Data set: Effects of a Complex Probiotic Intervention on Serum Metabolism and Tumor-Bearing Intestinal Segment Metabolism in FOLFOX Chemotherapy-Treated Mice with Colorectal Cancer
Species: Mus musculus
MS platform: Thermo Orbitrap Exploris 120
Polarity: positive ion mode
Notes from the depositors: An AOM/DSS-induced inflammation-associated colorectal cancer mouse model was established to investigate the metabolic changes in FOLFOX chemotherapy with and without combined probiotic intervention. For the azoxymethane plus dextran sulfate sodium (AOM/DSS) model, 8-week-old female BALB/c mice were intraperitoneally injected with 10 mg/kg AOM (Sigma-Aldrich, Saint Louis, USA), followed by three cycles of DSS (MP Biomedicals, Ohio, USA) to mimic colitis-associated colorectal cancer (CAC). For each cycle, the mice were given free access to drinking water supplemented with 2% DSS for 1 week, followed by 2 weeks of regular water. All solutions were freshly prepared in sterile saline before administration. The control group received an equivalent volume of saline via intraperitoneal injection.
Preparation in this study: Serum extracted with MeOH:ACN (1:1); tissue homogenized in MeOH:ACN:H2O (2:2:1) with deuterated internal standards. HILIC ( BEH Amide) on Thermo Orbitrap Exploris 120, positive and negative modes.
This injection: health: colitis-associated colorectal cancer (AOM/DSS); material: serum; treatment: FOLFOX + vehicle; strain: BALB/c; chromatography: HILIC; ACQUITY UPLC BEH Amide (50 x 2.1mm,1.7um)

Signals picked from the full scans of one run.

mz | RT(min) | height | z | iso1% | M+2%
218.211 | 0.99 | 2.7e5 | - | - | -
310.222 | 0.99 | 1.9e5 | - | - | -
157.076 | 0.99 | 1.4e5 | - | - | -
184.003 | 0.99 | 1.3e5 | - | - | -
98.060 | 0.99 | 9.7e4 | - | - | -
144.066 | 0.99 | 9.2e4 | - | - | -
865.529 | 0.99 | 8.3e4 | - | - | -
114.091 | 1.01 | 4.8e5 | - | - | -
546.038 | 1.01 | 2.8e5 | - | - | -
238.165 | 1.01 | 1.6e5 | - | - | -
409.183 | 1.01 | 1.0e5 | - | - | -
425.157 | 1.01 | 9.0e4 | - | - | -
385.981 | 1.02 | 2.4e6 | 1 | 16 | 49
407.963 | 1.02 | 1.8e5 | - | - | -
423.937 | 1.02 | 1.6e5 | - | - | -
547.031 | 1.02 | 1.4e5 | - | - | -
389.975 | 1.02 | 1.0e5 | - | - | -
425.935 | 1.02 | 8.9e4 | - | - | -
140.002 | 1.03 | 6.3e5 | - | - | -
282.191 | 1.03 | 2.4e5 | - | - | -
158.012 | 1.03 | 2.2e5 | - | - | -
165.051 | 1.03 | 2.1e5 | - | - | -
517.204 | 1.03 | 2.0e5 | - | - | -
829.679 | 1.03 | 1.2e5 | - | - | -
409.961 | 1.03 | 1.0e5 | - | - | -
142.035 | 1.03 | 9.3e4 | - | - | -
166.050 | 1.03 | 8.8e4 | - | - | -
543.038 | 1.04 | 2.1e6 | 1 | 25 | 60
88.076 | 1.04 | 1.4e6 | - | - | -
158.972 | 1.04 | 1.7e5 | - | - | -
206.081 | 1.04 | 1.5e5 | - | - | -
98.975 | 1.04 | 1.3e5 | - | - | -
757.592 | 1.04 | 1.1e5 | - | - | -
273.064 | 1.04 | 9.8e4 | - | - | -
133.079 | 1.04 | 9.2e4 | - | - | -
218.081 | 1.05 | 2.9e6 | 1 | 11 | -
176.070 | 1.05 | 8.8e5 | 1 | 13 | -
222.020 | 1.05 | 8.1e5 | - | - | -
206.046 | 1.05 | 6.1e5 | - | - | -
375.130 | 1.05 | 2.8e5 | - | - | -
233.092 | 1.05 | 2.2e5 | - | - | -
524.025 | 1.05 | 2.2e5 | - | - | -
386.200 | 1.05 | 1.8e5 | - | - | -
257.090 | 1.05 | 1.4e5 | - | - | -
526.022 | 1.05 | 1.1e5 | - | - | -
131.081 | 1.05 | 9.8e4 | - | - | -
234.101 | 1.05 | 9.5e4 | - | - | -
146.081 | 1.05 | 8.3e4 | - | - | -
104.107 | 1.06 | 3.0e5 | - | - | -
333.145 | 1.06 | 9.1e4 | - | - | -
199.999 | 1.07 | 3.0e5 | - | - | -
200.997 | 1.07 | 1.8e5 | - | - | -
139.915 | 1.07 | 1.2e5 | - | - | -
107.967 | 1.07 | 9.9e4 | - | - | -
909.535 | 1.07 | 8.5e4 | - | - | -
111.055 | 1.08 | 3.2e6 | - | - | -
199.001 | 1.08 | 4.1e5 | - | - | -
277.068 | 1.08 | 3.2e5 | - | - | -
126.066 | 1.08 | 1.7e5 | - | - | -
293.042 | 1.08 | 1.1e5 | - | - | -
252.003 | 1.08 | 1.0e5 | - | - | -
174.185 | 1.09 | 2.2e6 | 1 | 10 | -
160.060 | 1.09 | 2.8e5 | - | - | -
786.637 | 1.09 | 1.9e5 | - | - | -
89.071 | 1.09 | 1.2e5 | - | - | -
512.467 | 1.11 | 4.4e5 | 1 | 41 | -
249.028 | 1.11 | 2.8e5 | - | - | -
776.559 | 1.11 | 1.8e5 | - | - | -
322.016 | 1.11 | 1.6e5 | - | - | -
650.403 | 1.11 | 1.5e5 | - | - | -
733.622 | 1.11 | 9.4e4 | - | - | -
136.062 | 1.12 | 3.1e5 | - | - | -
845.593 | 1.12 | 1.5e5 | - | - | -
337.990 | 1.12 | 1.4e5 | - | - | -
371.327 | 1.12 | 9.8e4 | - | - | -
324.059 | 1.13 | 1.4e6 | - | - | -
325.068 | 1.13 | 5.7e5 | - | - | -
409.199 | 1.13 | 4.9e5 | - | - | -
204.087 | 1.13 | 4.2e5 | - | - | -
243.097 | 1.13 | 3.7e5 | - | - | -
393.225 | 1.13 | 3.7e5 | - | - | -
149.023 | 1.13 | 3.5e5 | - | - | -
554.324 | 1.13 | 3.0e5 | - | - | -
300.034 | 1.13 | 2.6e5 | - | - | -
510.452 | 1.13 | 1.9e5 | 1 | 41 | -
300.144 | 1.13 | 1.8e5 | - | - | -
331.205 | 1.13 | 1.7e5 | - | - | -
830.623 | 1.13 | 1.5e5 | - | - | -
827.607 | 1.13 | 1.2e5 | - | - | -
298.035 | 1.13 | 1.2e5 | - | - | -
832.638 | 1.13 | 1.2e5 | - | - | -
482.325 | 1.13 | 1.1e5 | - | - | -
828.608 | 1.13 | 1.1e5 | - | - | -
847.607 | 1.13 | 1.0e5 | - | - | -
636.387 | 1.13 | 8.8e4 | - | - | -
843.579 | 1.13 | 8.7e4 | - | - | -
129.066 | 1.14 | 8.6e5 | - | - | -
335.222 | 1.14 | 7.5e5 | - | - | -
416.301 | 1.14 | 7.4e5 | 1 | 24 | -
308.085 | 1.14 | 7.1e5 | - | - | -
317.211 | 1.14 | 4.2e5 | - | - | -
267.059 | 1.14 | 4.0e5 | - | - | -
162.066 | 1.14 | 3.7e5 | - | - | -
339.134 | 1.14 | 2.6e5 | - | - | -
165.066 | 1.14 | 2.5e5 | - | - | -
510.356 | 1.14 | 2.4e5 | - | - | -
337.142 | 1.14 | 1.6e5 | - | - | -
213.148 | 1.14 | 1.3e5 | - | - | -
127.098 | 1.14 | 1.2e5 | - | - | -
379.223 | 1.14 | 1.1e5 | - | - | -
530.324 | 1.14 | 9.9e4 | - | - | -
291.195 | 1.14 | 8.6e4 | - | - | -
363.216 | 1.15 | 1.6e6 | 1 | 25 | -
112.050 | 1.15 | 8.3e5 | - | - | -
220.108 | 1.15 | 3.3e5 | - | - | -
186.944 | 1.15 | 2.4e5 | - | - | -
150.076 | 1.15 | 2.0e5 | - | - | -
351.216 | 1.15 | 1.7e5 | - | - | -
202.918 | 1.15 | 1.7e5 | - | - | -
89.035 | 1.15 | 1.2e5 | - | - | -
80.948 | 1.15 | 1.1e5 | - | - | -
388.269 | 1.15 | 1.0e5 | - | - | -
251.048 | 1.15 | 9.9e4 | - | - | -
115.087 | 1.15 | 9.3e4 | - | - | -
309.206 | 1.15 | 8.5e4 | - | - | -
257.113 | 1.16 | 2.7e6 | 1 | 11 | -
210.133 | 1.16 | 5.6e5 | - | - | -
79.230 | 1.16 | 5.4e5 | - | - | -
96.922 | 1.16 | 2.5e5 | - | - | -
98.071 | 1.16 | 1.7e5 | - | - | -
454.293 | 1.16 | 1.1e5 | - | - | -
299.200 | 1.16 | 1.0e5 | - | - | -
113.035 | 1.17 | 3.4e6 | 1 | 5 | -
245.077 | 1.17 | 1.2e6 | 1 | 10 | -
79.008 | 1.17 | 6.9e5 | - | - | -
218.139 | 1.17 | 6.3e5 | - | - | -
778.595 | 1.17 | 6.1e5 | - | - | -
743.096 | 1.17 | 5.0e5 | - | - | -
366.081 | 1.17 | 2.6e5 | - | - | -
91.966 | 1.17 | 1.8e5 | - | - | -
305.976 | 1.17 | 1.8e5 | - | - | -
336.225 | 1.17 | 1.6e5 | - | - | -
343.263 | 1.17 | 1.5e5 | - | - | -
347.000 | 1.17 | 1.5e5 | - | - | -
291.999 | 1.17 | 1.4e5 | - | - | -
364.084 | 1.17 | 1.4e5 | - | - | -
282.279 | 1.17 | 1.2e5 | - | - | -
498.325 | 1.17 | 1.1e5 | - | - | -
79.452 | 1.18 | 1.1e6 | - | - | -
718.021 | 1.18 | 5.7e5 | - | - | -
741.099 | 1.18 | 5.3e5 | - | - | -
362.973 | 1.18 | 2.1e5 | - | - | -
290.002 | 1.18 | 2.0e5 | - | - | -
156.984 | 1.18 | 1.9e5 | - | - | -
326.217 | 1.18 | 1.8e5 | - | - | -
288.005 | 1.18 | 1.5e5 | - | - | -
179.064 | 1.18 | 1.0e5 | - | - | -
358.979 | 1.19 | 4.9e5 | - | - | -
737.104 | 1.19 | 2.8e5 | - | - | -
745.092 | 1.19 | 2.7e5 | - | - | -
356.982 | 1.19 | 2.4e5 | - | - | -
74.098 | 1.19 | 2.0e5 | - | - | -
368.078 | 1.19 | 1.8e5 | - | - | -
722.533 | 1.19 | 1.6e5 | - | - | -
728.005 | 1.19 | 1.6e5 | - | - | -
205.075 | 1.19 | 1.4e5 | - | - | -
747.090 | 1.19 | 1.3e5 | - | - | -
313.078 | 1.19 | 1.2e5 | - | - | -
207.071 | 1.19 | 1.0e5 | - | - | -
605.062 | 1.21 | 9.7e5 | - | - | -
418.553 | 1.21 | 4.4e5 | - | - | -
553.559 | 1.21 | 2.5e5 | - | - | -
144.032 | 1.21 | 2.3e5 | - | - | -
714.029 | 1.21 | 2.1e5 | - | - | -
443.057 | 1.21 | 2.1e5 | - | - | -
291.038 | 1.21 | 1.9e5 | - | - | -
449.048 | 1.21 | 1.8e5 | - | - | -
723.531 | 1.21 | 1.7e5 | - | - | -
181.999 | 1.21 | 1.5e5 | - | - | -
725.529 | 1.21 | 1.5e5 | - | - | -
976.086 | 1.21 | 1.5e5 | - | - | -
167.091 | 1.21 | 1.2e5 | - | - | -
287.044 | 1.22 | 3.4e6 | - | - | -
283.050 | 1.22 | 3.4e6 | - | - | -
115.050 | 1.22 | 2.8e6 | - | - | -
499.057 | 1.22 | 2.3e6 | 1 | 6 | 68
391.053 | 1.22 | 1.9e6 | - | - | -
873.074 | 1.22 | 1.7e6 | - | - | -
497.060 | 1.22 | 1.6e6 | - | - | -
733.996 | 1.22 | 1.4e6 | - | - | -
731.999 | 1.22 | 1.2e6 | - | - | -
735.993 | 1.22 | 1.1e6 | - | - | -
550.062 | 1.22 | 1.0e6 | - | - | -
395.047 | 1.22 | 9.9e5 | - | - | -
389.056 | 1.22 | 9.2e5 | - | - | -
232.043 | 1.22 | 7.5e5 | - | - | -
737.990 | 1.22 | 6.7e5 | - | - | -
229.082 | 1.22 | 5.5e5 | - | - | -
230.046 | 1.22 | 5.4e5 | - | - | -
1113.587 | 1.22 | 5.3e5 | 1 | 103 | -
